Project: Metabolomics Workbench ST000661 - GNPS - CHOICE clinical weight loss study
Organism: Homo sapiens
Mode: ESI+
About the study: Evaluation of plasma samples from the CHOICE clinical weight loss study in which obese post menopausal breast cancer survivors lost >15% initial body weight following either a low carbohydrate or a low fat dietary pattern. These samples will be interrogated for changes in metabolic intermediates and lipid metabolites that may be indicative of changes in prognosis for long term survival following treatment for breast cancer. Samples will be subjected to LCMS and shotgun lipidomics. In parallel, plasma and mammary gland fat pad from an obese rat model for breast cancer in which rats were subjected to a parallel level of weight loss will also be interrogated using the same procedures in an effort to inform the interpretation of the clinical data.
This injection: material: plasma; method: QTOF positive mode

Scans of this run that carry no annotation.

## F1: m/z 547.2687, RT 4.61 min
59.069 4
195.051 14
324.908 26
427.012 69
427.039 5
487.033 17
487.041 26
547.266 100

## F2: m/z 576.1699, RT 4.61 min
343.032 8
463.047 33
479.079 100
479.115 18
520.105 89
535.148 8
576.162 80

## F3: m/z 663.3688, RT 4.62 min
59.065 6
59.071 6
184.072 6
195.037 3
509.188 5
602.987 3
605.319 11
605.361 5
663.374 100

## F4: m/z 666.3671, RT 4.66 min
453.121 4
509.185 13
565.246 9
621.309 100
666.366 97

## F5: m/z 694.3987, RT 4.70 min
223.052 20
271.205 14
272.208 12
273.207 12
279.115 11
453.122 15
454.130 19
455.128 28
509.178 12
510.187 64
511.192 74
565.252 30
566.253 12
567.258 41
579.535 19
621.308 100
622.318 15
694.394 47

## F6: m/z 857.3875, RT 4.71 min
116.968 4
195.036 28
237.082 100
797.286 4
857.393 46

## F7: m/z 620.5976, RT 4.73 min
205.044 4
215.143 6
223.050 13
226.988 6
241.193 5
243.174 8
271.203 14
279.114 16
335.177 19
397.059 6
415.140 28
423.405 6
433.149 5
453.121 31
493.162 7
509.184 100
565.246 84
605.272 6

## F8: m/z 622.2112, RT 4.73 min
215.142 6
223.052 24
224.055 11
271.205 10
272.209 11
279.114 18
280.118 13
335.177 13
336.181 15
397.058 6
433.153 10
434.156 9
453.122 21
454.126 28
509.185 44
510.188 100
565.247 19
566.250 73

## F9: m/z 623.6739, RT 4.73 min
223.052 20
224.055 16
272.209 9
273.212 8
279.113 12
280.117 14
281.120 8
335.177 8
336.179 14
337.183 10
434.156 9
435.160 10
454.125 21
455.129 27
510.188 52
511.191 100
566.248 19
567.253 76

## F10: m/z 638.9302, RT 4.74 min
223.051 8
271.205 4
279.114 6
335.176 8
453.122 11
509.183 39
565.247 26
621.309 100
622.313 14

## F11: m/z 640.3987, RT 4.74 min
454.126 4
455.128 4
510.188 11
511.191 21
566.249 5
567.254 18
622.313 4
623.317 100

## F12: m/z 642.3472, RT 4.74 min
223.051 5
224.053 6
225.053 6
273.215 6
280.117 8
337.182 6
455.130 10
510.180 12
511.188 29
512.199 8
513.198 17
567.255 9
568.250 21
569.253 8
623.322 9
624.315 13
624.339 7
625.320 100

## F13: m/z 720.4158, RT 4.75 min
100.113 10
184.073 9
325.087 1
367.098 3
368.101 4
433.160 1
509.182 2
566.138 1
621.310 9
621.332 1
660.257 10
677.230 2
678.278 2
720.413 100

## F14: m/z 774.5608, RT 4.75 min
125.000 1
153.101 3
154.096 4
184.072 20
185.078 1
520.321 2
520.340 1
643.276 7
720.289 1
756.545 6
772.073 1
774.561 100

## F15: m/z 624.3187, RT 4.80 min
223.053 2
224.055 2
225.057 1
272.210 1
273.210 1
280.119 2
281.120 2
336.181 2
337.187 2
455.128 5
456.129 4
510.181 3
511.190 11
512.192 17
567.253 5
568.256 14
622.347 2
624.318 100

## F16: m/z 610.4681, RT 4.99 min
165.090 29
281.051 5
355.068 6
378.258 5
416.212 7
431.390 100
432.357 9
592.426 5
593.435 10
610.475 18

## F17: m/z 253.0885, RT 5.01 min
59.064 37
116.969 74
195.037 100
253.090 8

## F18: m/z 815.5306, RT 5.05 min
116.971 10
195.036 100
639.474 5
697.555 8
698.515 4
719.503 4
797.510 10

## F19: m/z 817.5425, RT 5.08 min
163.111 13
184.074 4
219.174 16
364.186 5
470.223 6
503.282 5
526.290 7
576.271 25
576.290 9
632.331 37
688.397 80
697.530 4
713.487 14
744.461 24
757.533 5
800.520 5
817.546 100

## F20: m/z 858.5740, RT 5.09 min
59.065 3
59.078 1
104.109 1
184.073 8
185.078 2
306.994 2
558.288 2
638.445 5
675.524 2
675.545 8
698.536 2
773.492 8
798.448 3
798.469 1
798.524 3
800.492 3
800.587 11
858.576 100

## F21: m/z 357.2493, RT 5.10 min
118.921 5
162.947 26
162.972 12
222.017 14
236.235 22
338.979 4
348.244 67
357.253 100

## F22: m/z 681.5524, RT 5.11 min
279.111 2
331.143 2
335.179 3
433.151 1
453.121 5
468.474 8
474.468 2
492.477 3
498.487 30
509.181 7
565.262 3
621.276 2
621.306 25
622.476 32
639.310 7
681.549 100

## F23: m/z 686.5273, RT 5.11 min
184.074 19
467.371 13
492.483 16
498.484 4
638.444 19
656.989 20
675.532 14
675.581 4
686.524 100

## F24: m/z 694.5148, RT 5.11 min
86.098 1
155.010 1
280.264 4
346.005 1
407.260 2
419.249 2
448.779 1
448.800 2
474.465 10
492.474 14
579.536 22
610.392 1
624.405 2
634.301 1
654.413 10
662.478 2
664.982 10
694.518 100

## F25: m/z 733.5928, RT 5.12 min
184.073 37
414.298 9
675.544 100
733.592 30

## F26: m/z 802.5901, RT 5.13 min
184.073 72
411.316 4
444.225 5
503.295 4
608.463 17
697.512 7
743.440 4
782.108 5
784.584 100

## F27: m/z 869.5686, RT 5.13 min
184.074 25
657.524 6
675.540 100
869.568 21

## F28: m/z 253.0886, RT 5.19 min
59.064 43
116.968 79
134.980 8
195.036 100
253.088 11

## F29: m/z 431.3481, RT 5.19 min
116.970 23
134.980 8
195.035 66
237.082 100
431.352 15

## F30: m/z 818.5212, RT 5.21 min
125.001 4
184.075 66
219.176 16
220.184 8
518.493 8
565.338 4
635.483 22
701.552 5
721.039 10
721.539 100
723.553 13
758.468 8
759.490 21

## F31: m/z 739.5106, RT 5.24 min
124.999 1
162.954 2
184.074 10
444.217 3
503.289 5
556.452 4
680.440 22
737.142 1
739.512 100

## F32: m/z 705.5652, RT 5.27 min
184.074 32
185.076 12
186.077 8
187.083 3
219.172 1
632.326 3
703.330 1
705.556 100

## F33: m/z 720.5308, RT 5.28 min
184.074 5
262.254 2
280.268 4
461.787 3
500.481 10
500.508 1
518.484 9
518.520 1
654.413 2
680.419 2
680.454 3
690.998 14
718.234 3
718.277 1
720.532 100

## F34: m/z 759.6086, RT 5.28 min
184.072 33
701.558 100
759.608 15

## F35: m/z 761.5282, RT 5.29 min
184.073 37
185.078 11
219.174 73
472.781 17
540.475 44
632.338 8
664.467 16
664.490 16
688.404 33
702.562 33
703.557 40
723.551 100
731.524 21
744.460 9
761.533 56

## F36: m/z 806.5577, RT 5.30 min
184.073 27
550.353 4
660.461 3
661.463 42
662.480 2
690.468 2
706.461 3
724.543 3
748.557 3
760.539 3
806.554 100

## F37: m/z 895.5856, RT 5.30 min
184.073 19
701.556 100
895.587 14

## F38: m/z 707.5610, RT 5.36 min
184.073 8
185.079 3
186.077 1
494.496 2
500.475 2
518.487 1
524.500 12
524.544 1
647.217 1
648.491 20
707.560 100

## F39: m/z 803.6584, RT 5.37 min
184.073 49
185.077 3
619.463 3
620.471 8
743.458 6
744.458 10
778.525 4
785.663 2
786.515 2
803.662 100

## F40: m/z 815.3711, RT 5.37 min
195.037 99
232.982 6
324.906 5
427.011 25
603.028 56
609.273 15
621.039 56
621.346 20
797.054 38
815.375 100

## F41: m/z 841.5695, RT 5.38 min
104.110 1
184.074 17
185.078 2
409.177 3
490.291 5
491.295 1
599.285 1
645.483 1
781.496 1
781.554 5
781.614 3
782.537 5
783.532 3
783.574 11
823.571 1
828.554 1
841.571 100

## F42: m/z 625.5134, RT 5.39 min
116.969 13
195.036 100
339.291 12
431.343 6
625.516 96

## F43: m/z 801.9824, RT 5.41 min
146.983 6
184.073 100
617.438 11
618.452 56
741.448 6
742.437 39
799.103 4

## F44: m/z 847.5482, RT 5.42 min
125.002 3
184.073 67
219.175 13
506.488 3
552.343 13
664.538 5
770.506 18
787.451 7
787.526 34
804.549 29
804.580 6
830.541 5
844.824 4
847.556 100

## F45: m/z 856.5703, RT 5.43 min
184.074 26
186.070 2
622.459 2
669.436 2
713.491 3
759.546 3
773.539 1
796.505 14
798.563 33
853.858 1
856.569 100

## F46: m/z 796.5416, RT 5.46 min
184.073 4
465.244 2
502.327 1
591.487 1
613.479 14
652.455 1
711.550 1
737.413 1
737.469 11
794.012 1
794.045 1
796.542 100

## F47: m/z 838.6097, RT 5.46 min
184.072 15
780.550 100

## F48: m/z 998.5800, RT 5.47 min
184.072 10
804.550 100
998.584 24

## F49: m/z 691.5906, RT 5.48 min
184.074 100
185.076 28
186.078 14
673.554 5

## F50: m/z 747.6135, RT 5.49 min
184.074 100
575.507 7
689.557 95
690.061 5
729.585 12

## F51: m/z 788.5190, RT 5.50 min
184.073 18
594.482 5
730.536 100
788.524 45

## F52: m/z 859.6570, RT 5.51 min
59.067 1
86.099 2
125.009 1
184.073 13
184.089 3
450.307 1
503.292 1
594.450 2
753.522 1
762.525 6
776.512 1
777.503 4
777.528 6
841.651 1
859.662 100

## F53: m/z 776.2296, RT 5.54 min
184.074 46
281.052 17
297.087 10
341.014 21
355.070 39
371.099 35
429.087 19
445.124 22
503.106 9
519.143 16
593.463 18
717.438 21
730.502 6
730.533 99
741.179 10
741.679 7
754.532 25
776.225 100

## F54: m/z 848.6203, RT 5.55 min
184.074 66
250.254 35
476.487 12
488.474 10
488.504 9
502.316 14
506.492 100
524.511 12
665.515 36
731.530 20
731.562 16
751.498 11
752.518 28
788.530 9
789.502 100
830.603 96
830.637 14
845.867 10

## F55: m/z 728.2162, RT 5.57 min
184.073 100
185.073 5
698.505 7

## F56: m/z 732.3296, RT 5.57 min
124.999 5
184.073 100
185.075 23
186.078 9
711.540 6
729.220 6
730.520 6

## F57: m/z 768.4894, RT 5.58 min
162.954 3
184.073 18
310.317 2
585.429 4
709.421 17
768.497 100

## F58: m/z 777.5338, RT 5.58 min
146.981 8
184.073 43
446.122 5
504.104 10
572.474 7
593.452 10
594.457 100
717.433 12
718.420 9
718.450 84
718.497 7
752.514 20
775.089 7

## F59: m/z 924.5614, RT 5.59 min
184.073 11
730.537 100
924.565 26

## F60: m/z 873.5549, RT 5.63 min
184.072 17
185.076 5
269.232 5
327.288 5
613.518 100
756.571 7
802.553 5
814.494 6
873.552 45

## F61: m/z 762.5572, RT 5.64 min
184.073 17
335.254 1
573.489 3
579.499 3
621.487 16
621.544 1
703.494 2
704.530 1
762.553 100

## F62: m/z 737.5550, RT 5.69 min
146.979 1
184.072 5
186.078 1
554.488 13
554.526 3
579.535 1
678.451 2
678.479 22
737.552 100

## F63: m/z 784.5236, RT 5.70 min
184.073 57
185.078 6
186.077 6
219.175 100

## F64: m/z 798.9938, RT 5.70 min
184.075 100
219.170 17
219.179 6

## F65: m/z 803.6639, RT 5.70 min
184.073 15
219.174 100
220.178 85
221.181 20
619.465 9
620.468 59
730.471 5
743.463 4
744.463 53
786.533 38

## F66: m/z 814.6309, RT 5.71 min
184.074 15
631.467 7
755.457 8
756.551 100

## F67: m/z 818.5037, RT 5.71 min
162.957 2
179.112 2
184.073 11
219.179 8
220.180 2
364.182 2
457.235 2
631.451 5
631.469 2
756.556 2
759.435 31
759.472 3
778.540 7
814.525 6
815.929 3
818.504 100

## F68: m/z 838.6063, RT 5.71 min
184.074 16
578.520 6
780.552 100
838.607 17

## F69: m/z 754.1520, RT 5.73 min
184.074 100
478.327 19
625.946 13
727.568 24

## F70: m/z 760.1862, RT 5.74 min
125.001 5
184.074 100
185.076 5
186.076 4
756.530 6
756.556 23

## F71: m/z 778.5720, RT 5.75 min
146.983 12
184.073 29
573.483 20
595.469 80
719.460 100

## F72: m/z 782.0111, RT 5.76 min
125.001 5
184.074 100
185.077 17
779.076 4

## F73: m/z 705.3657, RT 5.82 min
125.001 7
184.074 100
185.077 29
186.079 5

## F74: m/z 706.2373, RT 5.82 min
125.003 5
184.075 100
185.077 32
186.079 19
687.571 5
